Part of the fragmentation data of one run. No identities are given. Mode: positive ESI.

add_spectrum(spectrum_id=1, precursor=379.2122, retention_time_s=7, peak_list=[(149.025, 32), (214.954, 100), (232.963, 20), (256.964, 19), (258.963, 14), (276.948, 15), (308.224, 13), (326.230, 30), (362.253, 36), (379.213, 11)])

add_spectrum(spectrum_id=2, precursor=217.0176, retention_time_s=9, peak_list=[(83.049, 4), (98.976, 21), (115.965, 5), (129.067, 4), (155.070, 13), (157.020, 7), (158.013, 11), (173.083, 10), (175.986, 10), (217.017, 100)])

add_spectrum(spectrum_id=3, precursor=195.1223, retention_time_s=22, peak_list=[(88.932, 12), (114.945, 6), (116.961, 100), (134.971, 6)])

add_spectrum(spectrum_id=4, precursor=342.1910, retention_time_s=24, peak_list=[(165.090, 34), (180.977, 10), (221.154, 11), (260.068, 14), (260.123, 12), (281.174, 54), (301.073, 46), (301.142, 29), (325.223, 12), (342.191, 100)])

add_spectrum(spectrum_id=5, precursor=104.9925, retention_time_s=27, peak_list=[(61.088, 6), (64.019, 100), (77.042, 5), (104.994, 42)])

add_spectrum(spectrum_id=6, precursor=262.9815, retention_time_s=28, peak_list=[(101.009, 9), (104.992, 60), (116.967, 5), (143.020, 13), (143.056, 11), (161.028, 5), (161.063, 5), (203.073, 8), (244.932, 5), (262.980, 100)])

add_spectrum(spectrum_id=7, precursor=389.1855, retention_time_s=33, peak_list=[(105.070, 28), (106.074, 15), (107.076, 4), (116.969, 30), (134.977, 5), (195.035, 100), (269.128, 3), (371.054, 24), (372.312, 3), (389.185, 51)])

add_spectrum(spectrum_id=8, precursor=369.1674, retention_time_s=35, peak_list=[(105.070, 72), (119.046, 6), (142.075, 12), (249.109, 5), (309.063, 6), (309.174, 6), (327.074, 20), (352.207, 6), (352.232, 4), (369.169, 100)])

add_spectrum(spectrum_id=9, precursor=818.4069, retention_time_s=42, peak_list=[(119.085, 10), (135.080, 4), (281.134, 5), (387.181, 25), (404.206, 9), (415.211, 100), (432.238, 54), (818.406, 18)])

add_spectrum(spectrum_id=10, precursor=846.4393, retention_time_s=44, peak_list=[(119.085, 9), (281.137, 6), (415.210, 100), (432.237, 46), (846.438, 23)])

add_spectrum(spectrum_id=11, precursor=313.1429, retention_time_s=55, peak_list=[(59.063, 7), (91.056, 62), (118.087, 15), (119.088, 16), (149.021, 100), (205.087, 30), (295.225, 8), (296.180, 13), (296.197, 10), (313.138, 46)])

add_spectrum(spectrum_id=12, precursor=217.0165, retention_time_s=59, peak_list=[(83.051, 5), (98.976, 17), (111.044, 6), (155.070, 9), (157.015, 6), (158.010, 9), (173.080, 11), (175.985, 8), (176.025, 4), (217.018, 100)])

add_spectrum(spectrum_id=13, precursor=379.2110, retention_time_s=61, peak_list=[(149.025, 45), (214.953, 100), (251.197, 22), (256.965, 26), (257.001, 17), (258.946, 24), (308.223, 21), (326.233, 53), (344.234, 18), (362.255, 72)])

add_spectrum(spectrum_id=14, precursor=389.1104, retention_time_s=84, peak_list=[(116.968, 27), (134.979, 4), (195.035, 100), (207.033, 7), (223.063, 10), (225.043, 3), (281.050, 8), (297.084, 4), (371.054, 21)])

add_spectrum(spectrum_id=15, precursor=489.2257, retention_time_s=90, peak_list=[(105.070, 31), (119.049, 8), (195.035, 6), (369.166, 6), (472.328, 5), (489.223, 100)])

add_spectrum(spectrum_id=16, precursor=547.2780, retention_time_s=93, peak_list=[(59.063, 14), (195.029, 2), (292.231, 1), (403.226, 2), (427.009, 2), (487.018, 2), (487.047, 2), (529.378, 1), (530.375, 8), (547.278, 100)])

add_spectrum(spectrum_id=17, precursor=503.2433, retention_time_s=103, peak_list=[(105.071, 19), (119.050, 5), (119.085, 20), (133.067, 4), (195.033, 4), (369.162, 3), (383.190, 3), (440.321, 6), (486.353, 2), (503.243, 100)])

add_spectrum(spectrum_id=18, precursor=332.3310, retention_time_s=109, peak_list=[(58.068, 2), (91.055, 10), (105.033, 2), (149.060, 17), (207.030, 2), (223.065, 5), (240.268, 12), (256.224, 4), (297.236, 2), (332.330, 100)])

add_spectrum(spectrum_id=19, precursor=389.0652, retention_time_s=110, peak_list=[(116.967, 27), (134.978, 4), (195.035, 100), (371.053, 25), (389.064, 9)])

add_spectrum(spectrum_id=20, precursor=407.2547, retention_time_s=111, peak_list=[(155.009, 34), (195.032, 15), (222.882, 10), (224.065, 30), (253.254, 11), (281.058, 14), (282.050, 16), (304.986, 18), (389.205, 13), (407.259, 100)])

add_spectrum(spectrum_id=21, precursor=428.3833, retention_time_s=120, peak_list=[(59.063, 59), (271.147, 2), (325.323, 3), (369.140, 4), (383.331, 27), (411.305, 9), (428.381, 100)])

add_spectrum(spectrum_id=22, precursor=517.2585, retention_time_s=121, peak_list=[(119.046, 7), (119.084, 62), (265.110, 6), (328.295, 18), (397.150, 9), (414.271, 11), (457.296, 8), (458.287, 40), (458.311, 6), (517.256, 100)])

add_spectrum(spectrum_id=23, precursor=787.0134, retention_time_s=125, peak_list=[(104.107, 3), (473.260, 31), (532.336, 100), (787.012, 23)])

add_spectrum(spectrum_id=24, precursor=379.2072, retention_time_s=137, peak_list=[(149.025, 38), (214.952, 67), (216.959, 21), (233.191, 29), (251.197, 45), (308.219, 62), (326.233, 100), (344.236, 29), (362.250, 93), (379.209, 38)])

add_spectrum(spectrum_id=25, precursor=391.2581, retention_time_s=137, peak_list=[(71.088, 6), (116.967, 7), (148.988, 9), (149.024, 100), (167.002, 14), (167.034, 13), (177.094, 5), (195.039, 16), (286.226, 6), (331.225, 7)])

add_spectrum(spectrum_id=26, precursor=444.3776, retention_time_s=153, peak_list=[(59.063, 62), (235.969, 17), (315.175, 29), (347.310, 39), (347.334, 10), (384.027, 8), (399.251, 22), (427.279, 16), (427.305, 45), (444.375, 100)])

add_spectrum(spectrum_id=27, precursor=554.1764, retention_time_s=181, peak_list=[(207.032, 7), (223.063, 26), (266.999, 16), (281.051, 22), (297.082, 6), (355.070, 69), (371.101, 100), (519.141, 4), (537.150, 8), (554.176, 20)])

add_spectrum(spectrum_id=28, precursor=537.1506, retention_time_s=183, peak_list=[(195.036, 45), (223.065, 34), (281.052, 65), (355.070, 50), (371.103, 81), (414.847, 22), (416.036, 39), (476.964, 36), (504.121, 31), (537.158, 100)])

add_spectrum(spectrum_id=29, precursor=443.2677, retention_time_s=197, peak_list=[(309.209, 97), (327.222, 26), (383.246, 17), (443.267, 100)])

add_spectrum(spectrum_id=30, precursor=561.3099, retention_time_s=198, peak_list=[(217.018, 100), (367.283, 11), (561.309, 32)])

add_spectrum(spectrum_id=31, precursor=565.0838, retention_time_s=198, peak_list=[(195.035, 26), (268.950, 3), (295.001, 5), (310.997, 6), (329.005, 14), (371.053, 100), (565.090, 9)])

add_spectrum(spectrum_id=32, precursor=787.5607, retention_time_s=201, peak_list=[(309.211, 19), (327.224, 8), (383.247, 9), (401.264, 10), (443.268, 100), (635.492, 13), (653.495, 7), (727.529, 28), (727.554, 13), (787.560, 94)])

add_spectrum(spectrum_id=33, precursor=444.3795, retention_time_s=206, peak_list=[(59.063, 71), (309.206, 3), (310.213, 12), (315.184, 2), (328.220, 5), (384.247, 3), (427.305, 5), (444.379, 100)])

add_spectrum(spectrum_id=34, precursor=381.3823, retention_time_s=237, peak_list=[(172.943, 9), (195.033, 4), (200.973, 3), (260.957, 8), (278.971, 2), (319.298, 3), (336.325, 12), (364.257, 5), (364.317, 2), (381.384, 100)])

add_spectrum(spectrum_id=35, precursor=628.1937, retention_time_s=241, peak_list=[(223.064, 22), (266.999, 14), (281.051, 16), (297.082, 9), (341.017, 14), (355.070, 88), (371.102, 100), (429.090, 15), (445.120, 26), (628.195, 57)])

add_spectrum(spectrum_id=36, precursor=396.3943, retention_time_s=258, peak_list=[(57.073, 3), (59.062, 100), (71.088, 3), (101.061, 8), (113.134, 3), (149.023, 47), (249.075, 7), (261.152, 6), (379.212, 22), (396.395, 28)])

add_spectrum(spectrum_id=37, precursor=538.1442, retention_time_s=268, peak_list=[(207.032, 32), (223.063, 100), (225.042, 16), (281.050, 69), (297.081, 11), (299.061, 29), (503.107, 10), (521.118, 42), (538.146, 29)])

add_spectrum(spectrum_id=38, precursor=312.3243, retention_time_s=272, peak_list=[(118.086, 33), (195.036, 1), (221.117, 3), (239.128, 1), (295.191, 12), (312.326, 100)])

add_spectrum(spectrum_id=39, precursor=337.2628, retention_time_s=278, peak_list=[(59.063, 12), (97.009, 8), (201.034, 8), (201.044, 11), (216.945, 14), (276.954, 13), (277.027, 10), (279.093, 100)])

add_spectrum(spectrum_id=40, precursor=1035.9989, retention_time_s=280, peak_list=[(360.324, 100), (361.327, 53), (697.658, 22), (698.659, 34)])

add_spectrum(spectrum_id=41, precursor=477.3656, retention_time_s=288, peak_list=[(59.063, 50), (195.034, 3), (436.307, 2), (477.369, 100)])

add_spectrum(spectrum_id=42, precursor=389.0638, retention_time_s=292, peak_list=[(116.968, 24), (134.977, 4), (195.035, 100), (371.053, 20), (389.065, 7)])

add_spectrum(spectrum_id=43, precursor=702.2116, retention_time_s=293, peak_list=[(223.062, 12), (266.998, 10), (281.049, 13), (297.081, 9), (341.017, 23), (355.070, 54), (371.099, 53), (429.088, 38), (445.119, 33), (702.210, 100)])

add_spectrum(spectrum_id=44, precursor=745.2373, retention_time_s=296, peak_list=[(59.063, 10), (60.059, 1), (60.074, 3), (620.072, 2), (745.232, 100)])

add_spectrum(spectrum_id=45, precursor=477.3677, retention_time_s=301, peak_list=[(59.063, 73), (195.040, 6), (417.157, 3), (419.057, 2), (442.331, 7), (477.366, 100)])

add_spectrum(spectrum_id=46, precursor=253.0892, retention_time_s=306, peak_list=[(59.063, 36), (116.968, 61), (134.979, 5), (195.035, 100), (253.088, 11)])

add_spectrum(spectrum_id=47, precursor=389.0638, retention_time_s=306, peak_list=[(116.968, 27), (134.979, 4), (195.036, 100), (371.055, 18), (389.064, 6)])

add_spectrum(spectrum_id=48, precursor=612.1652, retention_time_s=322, peak_list=[(207.032, 11), (223.064, 32), (281.051, 100), (297.082, 71), (299.061, 27), (355.070, 92), (371.101, 6), (373.080, 9), (595.136, 28), (612.162, 70)])

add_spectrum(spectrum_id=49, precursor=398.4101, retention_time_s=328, peak_list=[(59.063, 100), (338.345, 4), (340.359, 8), (381.252, 5), (398.409, 35)])

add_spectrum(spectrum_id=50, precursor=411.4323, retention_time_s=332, peak_list=[(59.059, 9), (149.022, 21), (150.028, 20), (195.037, 18), (217.017, 100), (293.002, 19), (327.296, 10), (366.371, 12), (394.237, 17), (411.430, 51)])

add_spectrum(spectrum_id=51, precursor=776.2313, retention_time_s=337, peak_list=[(223.063, 6), (281.050, 13), (341.016, 12), (355.070, 36), (371.101, 37), (429.087, 18), (445.119, 21), (503.107, 12), (741.192, 14), (776.230, 100)])

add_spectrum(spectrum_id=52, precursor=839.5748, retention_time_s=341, peak_list=[(579.533, 100), (822.547, 10), (839.575, 11)])

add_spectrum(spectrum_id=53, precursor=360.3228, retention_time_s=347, peak_list=[(105.033, 15), (163.075, 62), (325.225, 3), (343.098, 5), (343.156, 13), (343.226, 3), (360.324, 100)])

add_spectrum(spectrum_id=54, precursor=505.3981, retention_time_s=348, peak_list=[(59.062, 30), (187.103, 2), (195.039, 3), (311.158, 3), (391.342, 3), (400.987, 3), (408.338, 2), (488.329, 3), (505.399, 100)])

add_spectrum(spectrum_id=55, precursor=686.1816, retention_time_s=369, peak_list=[(223.063, 11), (266.999, 11), (281.050, 21), (297.083, 7), (341.016, 4), (355.069, 82), (371.100, 70), (373.083, 5), (429.087, 11), (686.180, 100)])

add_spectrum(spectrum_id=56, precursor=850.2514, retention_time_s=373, peak_list=[(281.050, 7), (341.017, 8), (355.070, 36), (371.100, 28), (429.088, 13), (445.120, 16), (503.107, 5), (519.137, 3), (815.213, 13), (850.248, 100)])

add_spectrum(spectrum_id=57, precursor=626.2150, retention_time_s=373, peak_list=[(223.063, 20), (266.998, 13), (281.050, 27), (297.080, 9), (341.017, 20), (355.070, 83), (371.100, 95), (429.088, 24), (445.118, 38), (626.214, 100)])

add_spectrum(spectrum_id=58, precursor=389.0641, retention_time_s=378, peak_list=[(116.968, 25), (134.977, 4), (195.036, 100), (371.055, 19), (389.065, 5)])

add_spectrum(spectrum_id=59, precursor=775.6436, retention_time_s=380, peak_list=[(184.073, 22), (579.532, 4), (717.589, 100), (775.644, 14)])

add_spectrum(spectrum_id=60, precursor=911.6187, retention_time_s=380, peak_list=[(184.073, 17), (717.589, 100), (911.618, 18)])

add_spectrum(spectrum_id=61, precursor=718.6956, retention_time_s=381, peak_list=[(124.999, 3), (184.073, 100), (185.076, 26), (700.580, 5)])

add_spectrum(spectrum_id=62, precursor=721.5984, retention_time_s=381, peak_list=[(124.999, 1), (184.073, 18), (185.076, 12), (186.075, 9), (187.079, 3), (188.081, 1), (686.450, 1), (703.584, 2), (719.332, 1), (721.599, 100)])

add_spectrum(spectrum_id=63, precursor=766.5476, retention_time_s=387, peak_list=[(579.533, 16), (580.536, 36), (581.540, 100), (766.548, 63)])

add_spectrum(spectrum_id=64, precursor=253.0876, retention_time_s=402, peak_list=[(59.063, 43), (116.968, 64), (134.979, 6), (195.036, 100), (253.090, 12)])

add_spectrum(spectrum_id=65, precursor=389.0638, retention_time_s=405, peak_list=[(116.968, 25), (134.979, 4), (195.036, 100), (371.054, 21), (389.063, 8)])

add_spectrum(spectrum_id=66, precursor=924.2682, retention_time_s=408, peak_list=[(281.051, 4), (341.017, 7), (355.070, 23), (371.101, 22), (429.088, 18), (445.120, 13), (503.106, 3), (519.139, 3), (889.233, 11), (924.269, 100)])

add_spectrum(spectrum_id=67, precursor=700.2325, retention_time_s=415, peak_list=[(281.050, 14), (297.082, 9), (341.018, 16), (355.069, 54), (371.100, 50), (429.088, 15), (445.119, 29), (580.541, 15), (602.521, 19), (700.235, 100)])

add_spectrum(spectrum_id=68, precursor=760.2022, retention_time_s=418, peak_list=[(184.073, 11), (223.063, 7), (266.998, 5), (281.052, 12), (297.082, 4), (355.068, 30), (371.101, 30), (429.093, 11), (445.119, 6), (760.204, 100)])

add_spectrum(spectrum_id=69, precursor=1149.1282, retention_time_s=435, peak_list=[(264.267, 4), (516.514, 5), (534.522, 100), (552.534, 77), (597.591, 18), (1104.062, 18), (1149.115, 12)])

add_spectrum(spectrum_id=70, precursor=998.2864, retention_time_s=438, peak_list=[(281.051, 4), (341.018, 5), (355.069, 19), (371.100, 19), (429.088, 13), (445.120, 12), (503.107, 7), (519.138, 2), (963.251, 10), (998.288, 100)])

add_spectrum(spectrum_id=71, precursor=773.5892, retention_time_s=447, peak_list=[(184.072, 16), (579.531, 9), (601.509, 6), (725.508, 18), (762.601, 100), (773.586, 15)])

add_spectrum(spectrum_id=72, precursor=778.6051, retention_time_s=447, peak_list=[(343.018, 3), (357.074, 2), (373.102, 3), (432.092, 2), (579.531, 31), (579.558, 6), (720.554, 22), (743.606, 4), (761.662, 2), (778.606, 100)])

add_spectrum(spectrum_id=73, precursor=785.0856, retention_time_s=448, peak_list=[(146.981, 16), (579.535, 33), (580.540, 7), (601.516, 72), (602.518, 11), (725.508, 100), (726.511, 20), (785.085, 41)])

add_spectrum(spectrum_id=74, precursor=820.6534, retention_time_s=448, peak_list=[(184.073, 12), (762.600, 100), (820.653, 17)])

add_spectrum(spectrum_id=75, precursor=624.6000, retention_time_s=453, peak_list=[(59.063, 12), (195.032, 2), (283.260, 2), (548.530, 3), (589.488, 2), (606.547, 2), (607.287, 6), (607.394, 3), (607.568, 3), (624.599, 100)])

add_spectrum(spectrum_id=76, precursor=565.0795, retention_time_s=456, peak_list=[(195.035, 21), (310.996, 5), (329.006, 12), (371.053, 100), (565.080, 8)])

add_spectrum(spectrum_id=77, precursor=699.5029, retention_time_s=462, peak_list=[(120.968, 3), (429.235, 5), (440.342, 4), (579.532, 74), (601.516, 100), (682.560, 4)])

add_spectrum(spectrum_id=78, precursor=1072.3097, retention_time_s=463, peak_list=[(281.051, 3), (341.017, 3), (355.070, 14), (371.099, 15), (429.087, 9), (445.119, 10), (503.105, 5), (519.137, 2), (1037.268, 9), (1072.305, 100)])

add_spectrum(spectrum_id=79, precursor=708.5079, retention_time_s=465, peak_list=[(439.201, 3), (495.264, 16), (551.326, 22), (607.391, 33), (663.450, 69), (708.509, 100)])

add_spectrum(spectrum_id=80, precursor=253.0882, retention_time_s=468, peak_list=[(59.063, 34), (116.968, 57), (134.979, 5), (195.036, 100), (253.090, 12)])

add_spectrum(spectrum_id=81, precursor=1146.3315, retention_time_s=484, peak_list=[(281.051, 3), (341.017, 3), (355.069, 13), (371.101, 13), (429.088, 10), (445.119, 10), (503.106, 4), (519.136, 2), (1111.280, 12), (1146.324, 100)])

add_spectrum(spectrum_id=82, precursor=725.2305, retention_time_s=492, peak_list=[(59.063, 15), (195.034, 25), (427.000, 7), (452.344, 3), (603.034, 2), (621.015, 4), (628.481, 3), (663.310, 3), (725.224, 100)])

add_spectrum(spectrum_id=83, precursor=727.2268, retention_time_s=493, peak_list=[(59.062, 14), (116.968, 1), (195.032, 5), (195.051, 1), (453.360, 9), (551.459, 6), (630.781, 3), (668.549, 7), (668.583, 2), (727.225, 100)])

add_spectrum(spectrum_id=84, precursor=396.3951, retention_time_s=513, peak_list=[(59.063, 75), (71.087, 6), (101.060, 16), (113.135, 6), (149.023, 100), (249.076, 12), (261.147, 13), (379.211, 54), (379.301, 4), (396.394, 29)])

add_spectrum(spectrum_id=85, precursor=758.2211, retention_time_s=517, peak_list=[(147.065, 1), (221.084, 4), (281.051, 16), (299.062, 3), (341.018, 8), (355.070, 7), (415.037, 7), (429.089, 11), (503.108, 15), (758.222, 100)])

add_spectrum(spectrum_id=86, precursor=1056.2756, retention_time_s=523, peak_list=[(281.052, 2), (297.083, 1), (341.019, 3), (355.070, 11), (371.102, 14), (429.090, 7), (445.120, 10), (503.105, 1), (519.139, 2), (1056.276, 100)])

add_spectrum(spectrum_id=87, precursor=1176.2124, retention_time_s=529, peak_list=[(742.969, 3), (802.938, 4), (876.954, 9), (891.011, 5), (965.026, 32), (1053.100, 61), (1069.129, 62), (1141.161, 8), (1159.178, 16), (1176.201, 100)])

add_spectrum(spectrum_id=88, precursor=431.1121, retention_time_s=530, peak_list=[(116.968, 15), (134.978, 3), (195.036, 62), (237.083, 100), (431.113, 11)])

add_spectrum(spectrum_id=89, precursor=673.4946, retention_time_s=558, peak_list=[(358.339, 20), (638.616, 100), (673.503, 4)])

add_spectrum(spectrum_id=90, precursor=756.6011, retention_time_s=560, peak_list=[(100.113, 1), (337.240, 21), (355.251, 6), (397.290, 2), (696.584, 36), (714.599, 2), (756.605, 100)])

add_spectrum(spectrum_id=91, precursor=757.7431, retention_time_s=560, peak_list=[(100.112, 30), (337.239, 7), (338.246, 5), (355.250, 3), (356.259, 3), (637.536, 1), (696.585, 2), (697.590, 23), (715.595, 2), (757.741, 100)])

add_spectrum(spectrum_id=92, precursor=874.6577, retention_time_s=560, peak_list=[(217.018, 49), (680.619, 100), (874.646, 90)])

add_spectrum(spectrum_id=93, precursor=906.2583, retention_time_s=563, peak_list=[(221.084, 4), (281.051, 5), (295.103, 2), (341.017, 6), (355.070, 18), (415.036, 2), (429.088, 25), (503.106, 2), (889.230, 2), (906.257, 100)])

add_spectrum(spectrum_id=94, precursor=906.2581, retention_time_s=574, peak_list=[(221.084, 3), (281.051, 6), (295.102, 1), (341.006, 2), (341.024, 2), (355.071, 11), (429.087, 15), (503.104, 2), (889.234, 2), (906.261, 100)])

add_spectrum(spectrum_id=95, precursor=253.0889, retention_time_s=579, peak_list=[(59.063, 43), (116.968, 65), (134.978, 5), (195.036, 100), (253.089, 13)])

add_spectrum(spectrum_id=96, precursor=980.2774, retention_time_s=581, peak_list=[(221.084, 3), (281.051, 8), (295.103, 1), (341.018, 4), (355.070, 9), (415.035, 3), (429.089, 14), (503.108, 11), (963.251, 2), (980.278, 100)])

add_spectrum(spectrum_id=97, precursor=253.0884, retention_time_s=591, peak_list=[(59.063, 46), (116.968, 68), (134.978, 5), (195.036, 100), (253.088, 12)])

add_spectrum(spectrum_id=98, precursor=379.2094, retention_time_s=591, peak_list=[(149.020, 12), (217.019, 17), (233.190, 15), (251.200, 33), (258.959, 8), (280.227, 12), (308.224, 28), (326.232, 100), (344.242, 35), (362.253, 96)])

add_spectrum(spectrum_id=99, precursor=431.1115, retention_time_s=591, peak_list=[(116.967, 12), (134.978, 4), (195.036, 49), (237.082, 100), (431.112, 7)])

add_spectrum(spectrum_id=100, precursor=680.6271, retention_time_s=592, peak_list=[(439.197, 1), (495.263, 7), (551.323, 8), (607.387, 13), (663.452, 42), (680.627, 100)])

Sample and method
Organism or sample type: Homo sapiens
Study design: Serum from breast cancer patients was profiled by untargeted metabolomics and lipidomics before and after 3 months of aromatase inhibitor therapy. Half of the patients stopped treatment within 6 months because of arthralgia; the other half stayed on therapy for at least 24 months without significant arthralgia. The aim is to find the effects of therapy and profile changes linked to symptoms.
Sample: run type: standard; method: positive mode; material: lipid standards
Title: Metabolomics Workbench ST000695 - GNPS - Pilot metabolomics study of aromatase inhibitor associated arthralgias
